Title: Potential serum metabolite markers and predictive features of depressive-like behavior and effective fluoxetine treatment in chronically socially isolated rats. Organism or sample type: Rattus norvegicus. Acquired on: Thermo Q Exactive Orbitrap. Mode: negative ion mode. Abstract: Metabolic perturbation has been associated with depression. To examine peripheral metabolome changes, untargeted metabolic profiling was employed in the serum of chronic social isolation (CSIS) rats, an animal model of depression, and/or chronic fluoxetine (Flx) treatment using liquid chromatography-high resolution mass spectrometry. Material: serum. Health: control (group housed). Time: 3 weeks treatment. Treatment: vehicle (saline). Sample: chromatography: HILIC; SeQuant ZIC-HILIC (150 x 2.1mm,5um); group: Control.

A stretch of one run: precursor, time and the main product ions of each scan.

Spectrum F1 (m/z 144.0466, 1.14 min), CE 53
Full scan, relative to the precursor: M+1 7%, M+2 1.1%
144.0471 : 100
124.4929 : 21
97.1471 : 19
87.0857 : 19
77.2903 : 17
54.5038 : 17
79.7095 : 16
55.7941 : 16
53.4663 : 15

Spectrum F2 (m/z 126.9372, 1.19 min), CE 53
89.0474 : 100
79.7680 : 98
56.6859 : 93
65.8212 : 92
59.6642 : 86
65.0909 : 82
53.5442 : 80

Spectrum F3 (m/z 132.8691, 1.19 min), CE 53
132.8692 : 100
82.6460 : 22
52.9686 : 21
50.3213 : 21
94.6052 : 20

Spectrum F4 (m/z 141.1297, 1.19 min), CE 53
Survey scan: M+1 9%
85.0663 : 100
141.1301 : 81
113.0988 : 81
91.9729 : 17

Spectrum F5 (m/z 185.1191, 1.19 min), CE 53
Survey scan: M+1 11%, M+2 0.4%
142.1331 : 100
85.0664 : 32
86.0700 : 29
91.9756 : 17
113.0986 : 16
114.1020 : 15
147.9034 : 12

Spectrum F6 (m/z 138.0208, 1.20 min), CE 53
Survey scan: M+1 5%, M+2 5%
138.0210 : 100
108.0229 : 84
91.9754 : 10
128.1407 : 8

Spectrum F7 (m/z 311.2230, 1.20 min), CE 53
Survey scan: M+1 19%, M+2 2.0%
302.6983 : 100
63.9610 : 90
103.7720 : 83
54.0864 : 80
98.7765 : 78
60.1102 : 66

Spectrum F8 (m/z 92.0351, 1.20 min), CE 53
92.0353 : 100
64.8477 : 61
90.3553 : 56
54.7083 : 48

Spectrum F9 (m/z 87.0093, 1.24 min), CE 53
59.5689 : 100
55.7830 : 93
57.2243 : 90

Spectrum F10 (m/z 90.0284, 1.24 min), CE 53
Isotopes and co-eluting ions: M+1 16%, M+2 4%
90.0286 : 100
59.1627 : 41
51.5105 : 39
57.5670 : 35

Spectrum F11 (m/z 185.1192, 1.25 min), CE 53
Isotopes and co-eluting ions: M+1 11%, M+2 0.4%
59.0137 : 100
137.2038 : 6
83.4510 : 6
104.7924 : 5
88.5225 : 5

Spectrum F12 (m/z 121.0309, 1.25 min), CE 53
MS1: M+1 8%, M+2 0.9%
121.0312 : 100
68.9119 : 8
93.0351 : 8
91.9751 : 8
55.0394 : 7
67.0221 : 7

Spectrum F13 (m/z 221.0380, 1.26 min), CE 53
148.9924 : 100
76.9702 : 76
94.9814 : 69
130.9816 : 49
221.0382 : 45
71.0501 : 43
117.8535 : 31
114.0116 : 31

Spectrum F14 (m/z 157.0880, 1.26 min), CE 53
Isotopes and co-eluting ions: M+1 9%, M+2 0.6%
59.0137 : 100
115.0778 : 50
89.4967 : 28
64.6942 : 25
66.0761 : 22
52.3500 : 22
61.8816 : 20

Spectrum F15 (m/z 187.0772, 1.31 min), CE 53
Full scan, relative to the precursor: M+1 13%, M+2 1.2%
187.0772 : 100
91.9745 : 40
143.0526 : 29
70.0805 : 19

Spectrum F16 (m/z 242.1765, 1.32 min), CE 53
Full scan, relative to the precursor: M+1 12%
242.1772 : 100
101.8726 : 26
225.1492 : 25
224.1646 : 25
181.1602 : 25
107.0375 : 22
91.9717 : 22
108.0488 : 19

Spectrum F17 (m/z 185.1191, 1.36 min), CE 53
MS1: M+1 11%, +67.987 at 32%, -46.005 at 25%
185.1194 : 100
141.1296 : 42
71.0951 : 28

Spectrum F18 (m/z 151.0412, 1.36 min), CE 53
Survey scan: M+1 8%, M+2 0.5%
107.0516 : 100
151.0413 : 14

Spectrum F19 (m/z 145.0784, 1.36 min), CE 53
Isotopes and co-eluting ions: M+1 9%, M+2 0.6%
145.0782 : 100
99.0827 : 23
91.9729 : 11
91.9774 : 9
78.9854 : 9
67.9767 : 8

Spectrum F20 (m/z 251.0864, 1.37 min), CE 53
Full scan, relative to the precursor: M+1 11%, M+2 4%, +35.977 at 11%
145.0784 : 100
91.9756 : 14
135.0466 : 14
88.0410 : 14
188.0639 : 11
116.9776 : 11
182.8984 : 11
86.8686 : 9
50.0536 : 9

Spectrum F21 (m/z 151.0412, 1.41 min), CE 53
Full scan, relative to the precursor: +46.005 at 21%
109.0673 : 100
112.4756 : 63
89.6197 : 60
123.3242 : 58
58.1206 : 54
135.0070 : 52
104.0102 : 51
55.3123 : 44

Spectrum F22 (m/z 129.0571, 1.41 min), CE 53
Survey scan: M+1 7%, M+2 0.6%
129.0572 : 100
82.9285 : 4
94.0654 : 4
101.0611 : 3
69.0346 : 3
102.8499 : 3
56.0201 : 3

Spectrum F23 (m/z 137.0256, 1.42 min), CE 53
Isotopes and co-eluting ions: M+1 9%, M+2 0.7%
93.0355 : 100
137.0257 : 18
65.0397 : 7

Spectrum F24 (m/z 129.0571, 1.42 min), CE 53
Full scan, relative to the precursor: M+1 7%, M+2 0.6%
112.8988 : 100
54.6898 : 80
52.4377 : 76

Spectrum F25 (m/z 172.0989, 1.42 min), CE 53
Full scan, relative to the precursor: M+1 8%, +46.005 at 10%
130.0887 : 100
172.0999 : 23
67.0326 : 5

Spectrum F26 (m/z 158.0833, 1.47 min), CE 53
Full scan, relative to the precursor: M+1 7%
74.0249 : 100
133.7271 : 18
123.9209 : 15
97.7484 : 14
63.9349 : 14
56.6595 : 14
50.1508 : 10

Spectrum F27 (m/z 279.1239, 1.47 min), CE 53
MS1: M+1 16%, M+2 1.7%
96.9611 : 100
191.1452 : 57
79.9577 : 33
279.1241 : 30
235.1346 : 19
95.9532 : 12

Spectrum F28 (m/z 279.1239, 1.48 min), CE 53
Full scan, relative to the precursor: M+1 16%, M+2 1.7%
96.9611 : 100
192.1485 : 43
79.9577 : 27
236.1377 : 16
95.9530 : 9
191.1452 : 5
97.9605 : 5

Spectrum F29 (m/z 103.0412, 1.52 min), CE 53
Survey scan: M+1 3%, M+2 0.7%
59.0137 : 100
103.0413 : 65
57.0344 : 41
73.0297 : 11

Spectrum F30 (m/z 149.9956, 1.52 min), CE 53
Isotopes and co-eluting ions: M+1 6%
106.0059 : 100
149.9956 : 94
129.3845 : 31
63.7777 : 30
103.6699 : 26
113.8190 : 26
102.9114 : 24
50.6819 : 24
